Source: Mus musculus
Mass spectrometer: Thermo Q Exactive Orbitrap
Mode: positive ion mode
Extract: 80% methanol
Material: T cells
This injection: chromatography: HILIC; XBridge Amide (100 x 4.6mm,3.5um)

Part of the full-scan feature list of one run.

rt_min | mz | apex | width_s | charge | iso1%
3.35 | 430.2906 | 8.9e4 | 10 | - | -
3.35 | 238.1201 | 8.9e4 | 8 | - | -
3.35 | 448.2325 | 7.5e4 | 12 | - | -
3.35 | 106.0499 | 6.4e4 | 29 | - | -
3.35 | 113.0709 | 4.7e4 | 24 | - | -
3.35 | 82.0417 | 3.4e4 | 10 | - | -
3.38 | 207.1590 | 1.8e5 | 7 | - | -
3.38 | 186.1487 | 1.8e5 | 27 | - | -
3.38 | 224.1855 | 1.4e5 | 8 | - | -
3.38 | 522.2695 | 9.2e4 | 12 | - | -
3.38 | 119.0481 | 5.1e4 | 8 | - | -
3.38 | 389.2519 | 3.6e4 | 7 | - | -
3.38 | 202.1077 | 3.4e4 | 15 | - | -
3.41 | 401.1588 | 2.5e5 | 9 | 1 | 35
3.41 | 441.1515 | 1.2e5 | 15 | - | -
3.41 | 285.2534 | 1.1e5 | 7 | - | -
3.41 | 329.1355 | 7.7e4 | 14 | - | -
3.41 | 278.1595 | 6.6e4 | 8 | - | -
3.41 | 434.1809 | 6.5e4 | 12 | - | -
3.41 | 313.2005 | 6.3e4 | 10 | - | -
3.41 | 295.1902 | 5.7e4 | 9 | - | -
3.41 | 156.0768 | 5.6e4 | 32 | - | -
3.41 | 239.1641 | 5.4e4 | 18 | - | -
3.41 | 255.1590 | 5.2e4 | 10 | - | -
3.41 | 132.0905 | 5.0e4 | 19 | - | -
3.41 | 156.1018 | 5.0e4 | 29 | - | -
3.41 | 371.2422 | 4.9e4 | 7 | - | -
3.41 | 353.2316 | 4.8e4 | 12 | - | -
3.41 | 213.1484 | 3.5e4 | 15 | - | -
3.41 | 469.3271 | 3.1e4 | 12 | - | -
3.41 | 204.1233 | 2.8e4 | 14 | - | -
3.41 | 110.0601 | 2.2e4 | 14 | - | -
3.44 | 216.1957 | 3.3e5 | 8 | - | -
3.44 | 132.0970 | 2.9e5 | 44 | - | -
3.44 | 345.1306 | 1.5e5 | 8 | - | -
3.44 | 104.1070 | 1.2e5 | 30 | - | -
3.44 | 324.2010 | 1.2e5 | 8 | - | -
3.44 | 123.0806 | 1.1e5 | 20 | - | -
3.44 | 118.0818 | 6.9e4 | 14 | - | -
3.44 | 273.1690 | 6.6e4 | 10 | - | -
3.44 | 247.1654 | 5.8e4 | 14 | - | -
3.44 | 231.1433 | 4.5e4 | 20 | - | -
3.44 | 166.0790 | 4.1e4 | 20 | - | -
3.44 | 155.1066 | 3.9e4 | 17 | - | -
3.44 | 145.0972 | 3.6e4 | 27 | - | -
3.44 | 295.2263 | 3.4e4 | 9 | - | -
3.44 | 461.2139 | 3.3e4 | 10 | - | -
3.44 | 94.0651 | 3.0e4 | 14 | - | -
3.44 | 214.1184 | 2.9e4 | 14 | - | -
3.44 | 160.0967 | 2.5e4 | 15 | - | -
3.47 | 244.1906 | 5.0e5 | 7 | - | -
3.47 | 233.1494 | 3.4e5 | 7 | - | -
3.47 | 122.0964 | 3.3e5 | 14 | 1 | 9
3.47 | 271.1053 | 2.2e5 | 7 | - | -
3.47 | 330.2635 | 2.0e5 | 10 | 1 | 16
3.47 | 285.2171 | 1.7e5 | 9 | - | -
3.47 | 215.1389 | 1.6e5 | 14 | - | -
3.47 | 282.1463 | 1.4e5 | 5 | - | -
3.47 | 172.1331 | 1.3e5 | 12 | - | -
3.47 | 487.1047 | 1.3e5 | 7 | - | -
3.47 | 266.1723 | 1.0e5 | 5 | - | -
3.47 | 336.2013 | 9.0e4 | 9 | - | -
3.47 | 146.0187 | 7.2e4 | 37 | - | -
3.47 | 165.1022 | 6.3e4 | 34 | - | -
3.47 | 357.1303 | 6.3e4 | 7 | - | -
3.47 | 313.2370 | 5.6e4 | 19 | - | -
3.47 | 415.1726 | 5.6e4 | 7 | - | -
3.47 | 329.1955 | 4.5e4 | 19 | - | -
3.47 | 229.1433 | 3.6e4 | 7 | - | -
3.47 | 335.2195 | 3.1e4 | 12 | - | -
3.47 | 142.0863 | 2.5e4 | 8 | - | -
3.47 | 172.0967 | 2.5e4 | 9 | - | -
3.47 | 137.1072 | 2.4e4 | 15 | - | -
3.50 | 501.3354 | 1.2e5 | 7 | - | -
3.50 | 218.1749 | 1.2e5 | 7 | - | -
3.50 | 316.3206 | 1.0e5 | 7 | - | -
3.50 | 351.1928 | 9.6e4 | 10 | - | -
3.50 | 251.1854 | 8.3e4 | 7 | - | -
3.50 | 202.9692 | 8.2e4 | 30 | - | -
3.50 | 183.1015 | 6.6e4 | 7 | - | -
3.50 | 719.5396 | 4.5e4 | 7 | - | -
3.50 | 742.5355 | 4.0e4 | 12 | - | -
3.50 | 382.2430 | 3.9e4 | 7 | - | -
3.50 | 80.9931 | 3.1e4 | 19 | - | -
3.50 | 148.0968 | 2.9e4 | 17 | - | -
3.52 | 132.1071 | 2.6e5 | 44 | - | -
3.52 | 738.5265 | 1.2e5 | 8 | 1 | 50
3.52 | 164.0738 | 9.7e4 | 7 | - | -
3.52 | 118.0906 | 6.5e4 | 22 | - | -
3.52 | 722.5521 | 6.2e4 | 8 | - | -
3.52 | 186.1124 | 6.0e4 | 7 | - | -
3.52 | 83.0628 | 5.4e4 | 17 | - | -
3.52 | 187.1441 | 4.0e4 | 12 | - | -
3.52 | 205.0970 | 2.9e4 | 10 | - | -
3.55 | 288.2893 | 4.9e5 | 7 | - | -
3.55 | 457.1253 | 3.1e5 | 15 | 1 | 18
3.55 | 230.1748 | 2.4e5 | 7 | - | -
3.55 | 283.1173 | 2.2e5 | 10 | - | -
3.55 | 271.2013 | 1.8e5 | 7 | - | -
3.55 | 434.7793 | 1.7e5 | 8 | 2 | 75
3.55 | 315.2749 | 1.6e5 | 7 | - | -
3.55 | 868.5507 | 1.1e5 | 8 | 1 | 52
3.55 | 234.9170 | 7.4e4 | 30 | - | -
3.55 | 297.2420 | 6.3e4 | 12 | - | -
3.55 | 118.0820 | 5.7e4 | 14 | - | -
3.55 | 728.6019 | 5.5e4 | 7 | - | -
3.55 | 250.1435 | 4.3e4 | 17 | - | -
3.55 | 225.1233 | 3.6e4 | 17 | - | -
3.55 | 122.9642 | 3.4e4 | 17 | - | -
3.58 | 243.1827 | 4.3e5 | 12 | 2 | 30
3.58 | 474.2330 | 3.4e5 | 7 | - | -
3.58 | 468.1909 | 2.4e5 | 12 | - | -
3.58 | 325.2481 | 2.2e5 | 7 | - | -
3.58 | 451.1643 | 8.7e4 | 10 | - | -
3.58 | 664.4900 | 7.8e4 | 7 | - | -
3.58 | 88.1120 | 5.2e4 | 35 | - | -
3.58 | 111.0552 | 3.3e4 | 17 | - | -
3.58 | 112.1122 | 3.2e4 | 14 | - | -
3.58 | 166.0936 | 3.0e4 | 10 | - | -
3.61 | 858.5975 | 3.8e5 | 8 | 1 | 48
3.61 | 856.5830 | 2.5e5 | 7 | 1 | 46
3.61 | 854.5659 | 1.4e5 | 7 | - | -
3.61 | 692.5202 | 1.2e5 | 9 | 1 | 37
3.61 | 886.6307 | 8.7e4 | 7 | - | -
3.61 | 884.6125 | 7.9e4 | 8 | - | -
3.61 | 132.1196 | 6.1e4 | 29 | - | -
3.61 | 69.0448 | 4.7e4 | 22 | - | -
3.61 | 323.1616 | 4.6e4 | 14 | - | -
3.61 | 195.1128 | 4.1e4 | 30 | - | -
3.61 | 117.0740 | 3.7e4 | 24 | - | -
3.61 | 756.6311 | 3.7e4 | 9 | - | -
3.61 | 99.0553 | 3.3e4 | 20 | - | -
3.64 | 818.6036 | 2.9e5 | 7 | 1 | 55
3.64 | 860.6126 | 2.9e5 | 7 | 1 | 40
3.64 | 830.5690 | 2.8e5 | 7 | 1 | 48
3.64 | 790.5721 | 1.3e5 | 7 | - | -
3.64 | 666.5058 | 1.1e5 | 8 | - | -
3.64 | 243.2065 | 1.1e5 | 8 | - | -
3.64 | 216.1593 | 8.7e4 | 10 | - | -
3.64 | 257.1859 | 5.6e4 | 22 | - | -
3.64 | 137.0708 | 3.9e4 | 20 | - | -
3.67 | 766.5722 | 4.5e5 | 7 | 1 | 53
3.67 | 804.5524 | 3.6e5 | 7 | - | -
3.67 | 196.0968 | 3.5e5 | 7 | - | -
3.67 | 820.5240 | 3.4e5 | 7 | - | -
3.67 | 848.5536 | 3.2e5 | 7 | - | -
3.67 | 864.6456 | 3.1e5 | 8 | - | -
3.67 | 820.6188 | 2.9e5 | 8 | 1 | 55
3.67 | 822.6341 | 2.9e5 | 7 | 1 | 62
3.67 | 246.1522 | 2.7e5 | 7 | - | -
3.67 | 862.6286 | 2.4e5 | 10 | - | -
3.67 | 822.5983 | 1.7e5 | 7 | - | -
3.67 | 784.6613 | 1.3e5 | 15 | - | -
3.67 | 302.2321 | 8.8e4 | 14 | - | -
3.67 | 181.0971 | 5.9e4 | 39 | - | -
3.67 | 398.4356 | 5.6e4 | 7 | - | -
3.69 | 86.9512 | 4.3e5 | 7 | - | -
3.69 | 824.5548 | 3.1e5 | 7 | - | -
3.69 | 798.5968 | 2.8e5 | 8 | 1 | 59
3.69 | 86.9497 | 2.5e5 | 7 | - | -
3.69 | 824.6503 | 2.3e5 | 10 | 1 | 30
3.69 | 87.0627 | 2.1e5 | 7 | - | -
3.69 | 822.5380 | 1.9e5 | 7 | - | -
3.69 | 742.5726 | 1.8e5 | 7 | - | -
3.69 | 824.6135 | 1.8e5 | 8 | - | -
3.69 | 778.5374 | 1.7e5 | 8 | - | -
3.69 | 90.0642 | 1.5e5 | 7 | - | -
3.69 | 866.6613 | 1.4e5 | 7 | - | -
3.69 | 87.2867 | 1.2e5 | 8 | - | -
3.69 | 120.0556 | 8.0e4 | 57 | - | -
3.69 | 740.5565 | 7.8e4 | 8 | - | -
3.69 | 158.0811 | 3.9e4 | 30 | - | -
3.72 | 84.2831 | 3.9e5 | 8 | - | -
3.72 | 776.5558 | 3.8e5 | 8 | 1 | 46
3.72 | 798.5388 | 3.8e5 | 8 | 1 | 64
3.72 | 800.6141 | 3.6e5 | 8 | 1 | 36
3.72 | 790.5367 | 3.2e5 | 7 | - | -
3.72 | 84.3960 | 3.2e5 | 7 | - | -
3.72 | 87.3976 | 3.1e5 | 8 | - | -
3.72 | 87.5106 | 2.7e5 | 8 | - | -
3.72 | 796.5243 | 2.3e5 | 8 | - | -
3.72 | 84.3946 | 1.5e5 | 8 | - | -
3.72 | 87.5091 | 1.3e5 | 8 | - | -
3.72 | 83.0657 | 5.5e4 | 7 | - | -
3.72 | 175.0866 | 5.3e4 | 13 | - | -
3.75 | 84.6185 | 4.3e5 | 8 | - | -
3.75 | 770.5083 | 4.1e5 | 10 | 1 | 47
3.75 | 81.5041 | 3.0e5 | 8 | - | -
3.75 | 778.5702 | 2.6e5 | 13 | 1 | 54
3.75 | 82.9552 | 1.8e5 | 7 | - | -
3.75 | 716.5581 | 1.7e5 | 7 | - | -
3.75 | 190.1444 | 1.2e5 | 8 | - | -
3.75 | 272.1856 | 1.2e5 | 22 | - | -
3.75 | 211.1439 | 1.1e5 | 183 | - | -
3.75 | 231.1127 | 7.1e4 | 12 | - | -
3.75 | 276.1341 | 6.6e4 | 69 | - | -
3.75 | 152.0706 | 4.1e4 | 27 | - | -
3.78 | 796.5819 | 4.3e5 | 13 | 1 | 51
3.78 | 774.6342 | 3.7e5 | 12 | 1 | 50
3.78 | 78.5020 | 3.2e5 | 7 | - | -
